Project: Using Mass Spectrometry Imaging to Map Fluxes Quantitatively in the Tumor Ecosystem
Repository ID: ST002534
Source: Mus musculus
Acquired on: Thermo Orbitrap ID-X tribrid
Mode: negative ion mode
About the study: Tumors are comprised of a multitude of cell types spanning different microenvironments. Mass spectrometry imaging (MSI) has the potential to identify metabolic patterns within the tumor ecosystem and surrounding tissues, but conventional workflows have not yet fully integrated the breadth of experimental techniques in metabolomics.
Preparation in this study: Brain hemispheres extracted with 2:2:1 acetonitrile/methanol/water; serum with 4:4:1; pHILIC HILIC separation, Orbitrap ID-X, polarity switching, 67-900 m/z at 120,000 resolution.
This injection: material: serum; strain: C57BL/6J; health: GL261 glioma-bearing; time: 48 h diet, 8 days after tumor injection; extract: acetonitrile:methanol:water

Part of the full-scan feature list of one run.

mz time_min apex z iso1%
436.859 2.55 4.8e3 - -
129.093 2.55 4.3e3 - -
156.946 2.55 4.0e3 - -
212.981 2.55 3.0e3 - -
336.900 2.59 6.2e4 - -
76.971 2.59 1.6e4 - -
129.057 2.59 1.5e4 - -
112.023 2.59 1.4e4 - -
116.035 2.59 1.3e4 - -
276.932 2.59 1.2e4 - -
134.047 2.59 1.2e4 - -
335.903 2.59 1.1e4 - -
337.899 2.59 9.9e3 - -
113.027 2.59 9.5e3 - -
198.954 2.59 8.1e3 - -
318.983 2.59 6.9e3 - -
413.881 2.59 6.6e3 - -
129.040 2.59 6.4e3 - -
518.851 2.59 5.9e3 - -
282.255 2.59 4.2e3 - -
298.946 2.59 4.0e3 - -
340.204 2.59 3.3e3 - -
847.592 2.59 3.1e3 - -
74.991 2.59 3.1e3 - -
430.837 2.59 2.9e3 - -
255.247 2.59 2.9e3 - -
275.938 2.59 2.7e3 - -
151.040 2.59 2.7e3 - -
164.902 2.59 2.7e3 - -
156.014 2.63 9.9e4 - -
157.017 2.63 6.6e4 - -
158.020 2.63 4.9e4 1 19
155.010 2.63 4.5e4 - -
159.023 2.63 3.0e4 1 14
135.974 2.63 1.5e4 - -
157.087 2.63 1.2e4 - -
112.024 2.63 1.0e4 - -
125.900 2.63 8.8e3 - -
123.903 2.63 8.2e3 - -
114.030 2.63 6.7e3 - -
115.077 2.63 5.8e3 - -
552.822 2.63 5.6e3 - -
101.024 2.63 4.7e3 - -
134.049 2.63 4.5e3 - -
329.979 2.63 4.4e3 - -
127.040 2.63 4.0e3 - -
191.022 2.63 3.9e3 - -
330.982 2.63 3.6e3 - -
331.986 2.63 3.3e3 - -
328.976 2.63 3.0e3 - -
166.055 2.66 8.6e4 1 3
75.962 2.66 1.5e4 - -
87.045 2.66 1.4e4 - -
111.020 2.66 7.9e3 - -
113.027 2.66 6.5e3 - -
114.031 2.66 3.7e3 - -
105.961 2.66 3.3e3 - -
117.056 2.66 3.2e3 - -
132.868 2.66 3.1e3 - -
129.021 2.66 2.8e3 - -
191.020 2.70 6.5e3 - -
131.035 2.70 4.9e3 - -
200.174 2.70 4.7e3 - -
133.053 2.70 4.1e3 - -
197.040 2.70 4.0e3 - -
372.972 2.70 2.9e3 - -
155.011 2.73 1.2e4 - -
249.010 2.73 6.4e3 - -
319.050 2.73 6.2e3 - -
377.934 2.73 5.3e3 - -
112.955 2.73 5.0e3 - -
99.046 2.73 4.3e3 - -
212.835 2.73 4.2e3 - -
480.909 2.73 3.7e3 - -
440.873 2.73 3.7e3 - -
280.237 2.73 3.4e3 - -
302.928 2.73 2.9e3 - -
220.149 2.73 2.8e3 - -
113.061 2.73 2.8e3 - -
237.152 2.73 2.8e3 - -
150.017 2.73 2.7e3 - -
376.935 2.77 4.0e4 1 10
182.989 2.77 2.0e4 - -
132.049 2.77 1.9e4 - -
171.103 2.77 1.7e4 - -
124.994 2.77 1.5e4 - -
77.970 2.77 1.4e4 - -
124.995 2.77 1.1e4 - -
124.993 2.77 1.0e4 - -
306.943 2.77 8.6e3 - -
106.981 2.77 7.7e3 - -
205.160 2.77 7.1e3 - -
73.030 2.77 4.8e3 - -
124.996 2.77 4.2e3 - -
124.996 2.77 3.4e3 - -
283.275 2.77 3.4e3 - -
167.068 2.77 3.3e3 - -
131.990 2.77 2.9e3 - -
306.014 2.77 2.9e3 - -
201.113 2.77 2.9e3 - -
